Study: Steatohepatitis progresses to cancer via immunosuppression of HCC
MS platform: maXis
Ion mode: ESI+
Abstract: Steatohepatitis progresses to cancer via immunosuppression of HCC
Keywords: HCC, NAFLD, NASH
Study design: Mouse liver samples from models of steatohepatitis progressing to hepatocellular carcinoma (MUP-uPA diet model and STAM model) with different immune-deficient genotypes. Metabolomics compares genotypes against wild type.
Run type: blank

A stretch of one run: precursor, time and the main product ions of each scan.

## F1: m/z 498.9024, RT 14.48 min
peakList <- data.frame(m_z = c(90.9773, 101.0664, 158.9649, 161.0139, 222.9656, 226.9529, 242.1291, 306.8540, 316.9435, 320.8735, 329.0945, 362.9326, 364.9857, 430.9141, 434.9285, 477.9965, 496.5421, 496.5741),
  intensity = c(230, 114, 90, 67, 100, 999, 60, 53, 56, 134, 74, 283, 51, 116, 58, 53, 65, 144))

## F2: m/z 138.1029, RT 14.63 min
peakList <- data.frame(m_z = c(137.0740, 137.1079, 138.0706, 138.1049),
  intensity = c(127, 595, 100, 999))

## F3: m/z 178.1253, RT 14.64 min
peakList <- data.frame(m_z = c(91.0558, 119.0487, 120.9332, 122.0993, 139.0999, 160.0729, 163.1000, 178.1238),
  intensity = c(17, 131, 16, 36, 26, 25, 23, 999))

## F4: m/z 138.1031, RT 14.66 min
peakList <- data.frame(m_z = c(119.0845, 138.1032),
  intensity = c(34, 999))

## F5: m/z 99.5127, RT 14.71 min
peakList <- data.frame(m_z = c(79.0003, 84.9463, 87.0044, 88.0054, 94.9438, 97.0091, 98.0104),
  intensity = c(106, 52, 97, 232, 87, 999, 203))

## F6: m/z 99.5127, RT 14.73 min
peakList <- data.frame(m_z = c(87.0044, 88.0056, 89.0014, 97.0091, 98.0081),
  intensity = c(102, 103, 77, 999, 81))

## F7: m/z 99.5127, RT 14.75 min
peakList <- data.frame(m_z = c(74.9359, 78.9978, 79.9982, 82.0660, 84.9973, 88.0043, 89.0020, 96.0106, 97.0098, 98.0092),
  intensity = c(43, 41, 62, 41, 70, 319, 123, 170, 999, 170))

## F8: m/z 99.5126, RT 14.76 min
peakList <- data.frame(m_z = c(79.0002, 82.0583, 87.0044, 88.0048, 96.0098, 97.0099, 98.0070),
  intensity = c(78, 50, 191, 173, 380, 999, 141))

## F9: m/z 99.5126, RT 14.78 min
peakList <- data.frame(m_z = c(78.9997, 82.9504, 87.0040, 87.0953, 88.0034, 88.0761, 88.9158, 90.9490, 96.0106, 97.0107, 98.0081),
  intensity = c(51, 77, 806, 44, 362, 48, 68, 55, 606, 999, 114))

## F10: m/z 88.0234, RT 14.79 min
peakList <- data.frame(m_z = c(77.0022, 77.9973, 78.9980, 82.9948, 84.0037, 86.0080),
  intensity = c(182, 114, 164, 132, 136, 999))

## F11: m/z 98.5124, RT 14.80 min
peakList <- data.frame(m_z = c(77.9991, 86.0061, 87.0042, 88.0049, 90.9488, 95.0113, 96.0097, 97.0099),
  intensity = c(175, 60, 729, 102, 119, 53, 999, 310))

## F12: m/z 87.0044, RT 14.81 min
peakList <- data.frame(m_z = c(86.0070, 86.0954, 87.0036),
  intensity = c(999, 135, 200))

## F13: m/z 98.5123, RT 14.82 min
peakList <- data.frame(m_z = c(78.9990, 86.0076, 87.0043, 88.0036, 90.9492, 95.0121, 96.0095, 97.0095),
  intensity = c(41, 68, 819, 61, 70, 119, 999, 198))

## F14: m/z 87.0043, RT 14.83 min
peakList <- data.frame(m_z = c(77.0015, 78.9985, 87.0039),
  intensity = c(322, 379, 999))

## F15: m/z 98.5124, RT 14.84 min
peakList <- data.frame(m_z = c(77.9978, 86.0060, 87.0047, 88.0050, 95.0120, 96.0098, 97.0099),
  intensity = c(109, 123, 999, 106, 80, 936, 144))

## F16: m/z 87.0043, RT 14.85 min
peakList <- data.frame(m_z = c(79.9416, 81.9999, 85.0069, 87.0030),
  intensity = c(195, 317, 731, 999))

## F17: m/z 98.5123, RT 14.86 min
peakList <- data.frame(m_z = c(77.9991, 86.0057, 87.0040, 90.9479, 95.0144, 96.0092, 97.0094),
  intensity = c(80, 80, 999, 67, 51, 913, 115))

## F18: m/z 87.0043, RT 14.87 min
peakList <- data.frame(m_z = c(76.9996, 84.0119, 87.0035),
  intensity = c(337, 413, 999))

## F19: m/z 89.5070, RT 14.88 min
peakList <- data.frame(m_z = c(77.9987, 86.0068, 87.0041),
  intensity = c(54, 85, 999))

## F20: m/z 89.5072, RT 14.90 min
peakList <- data.frame(m_z = c(77.9997, 86.0066, 87.0043),
  intensity = c(69, 108, 999))

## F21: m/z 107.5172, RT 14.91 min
peakList <- data.frame(m_z = c(74.9692, 84.0100, 86.0064, 95.0119, 95.8545, 96.0137, 97.9303, 97.9501, 99.9510, 104.0179),
  intensity = c(140, 110, 999, 631, 68, 232, 99, 258, 110, 194))

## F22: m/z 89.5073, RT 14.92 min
peakList <- data.frame(m_z = c(77.9994, 86.0065, 87.0041),
  intensity = c(53, 107, 999))

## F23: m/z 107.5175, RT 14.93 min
peakList <- data.frame(m_z = c(77.0009, 84.0194, 86.0058, 86.0916, 87.0028, 88.9521, 95.0117, 105.0284),
  intensity = c(121, 238, 999, 116, 213, 204, 553, 82))

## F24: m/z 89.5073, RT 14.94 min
peakList <- data.frame(m_z = c(77.9989, 86.0071, 87.0042),
  intensity = c(53, 106, 999))

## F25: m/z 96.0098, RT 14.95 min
peakList <- data.frame(m_z = c(77.9988, 86.0070, 87.0043, 96.0099),
  intensity = c(84, 164, 999, 626))

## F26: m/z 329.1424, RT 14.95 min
peakList <- data.frame(m_z = c(106.0660, 114.0373, 114.0558, 143.0816, 160.0430, 161.0921, 163.1097, 190.8726, 208.8831, 224.9020, 226.8939, 246.8637, 254.8887, 264.8743, 280.8879, 282.8823, 287.8864, 305.8988),
  intensity = c(183, 185, 169, 123, 697, 213, 218, 316, 420, 119, 803, 190, 235, 369, 127, 999, 116, 436))

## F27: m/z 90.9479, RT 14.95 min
peakList <- data.frame(m_z = c(77.9985, 87.0046, 90.9463),
  intensity = c(69, 999, 166))

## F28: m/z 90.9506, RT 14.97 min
peakList <- data.frame(m_z = c(77.9997, 87.0045, 90.9488),
  intensity = c(80, 999, 219))

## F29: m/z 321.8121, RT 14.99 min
peakList <- data.frame(m_z = c(80.0485, 85.0257, 98.0599, 105.0342, 106.0679, 114.0343, 114.0550, 115.0378, 116.0724, 125.0712, 126.0553, 143.0802, 160.0415, 161.0490, 161.0918, 162.0398, 163.1088, 259.1274),
  intensity = c(287, 209, 287, 300, 261, 252, 291, 235, 235, 812, 391, 191, 999, 200, 878, 213, 639, 382))

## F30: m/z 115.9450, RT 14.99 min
peakList <- data.frame(m_z = c(90.9478, 91.9492, 100.9446, 108.9585, 113.9635),
  intensity = c(999, 50, 197, 213, 261))

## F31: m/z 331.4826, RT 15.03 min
peakList <- data.frame(m_z = c(96.0443, 106.0644, 114.0365, 114.0536, 115.0404, 143.0813, 160.0432, 161.0914, 163.1076, 190.8727, 201.0650, 208.8824, 226.8957, 246.8636, 264.8741, 282.8831, 284.8868, 305.8930),
  intensity = c(131, 125, 245, 179, 122, 140, 999, 344, 340, 162, 192, 311, 352, 128, 190, 479, 129, 182))
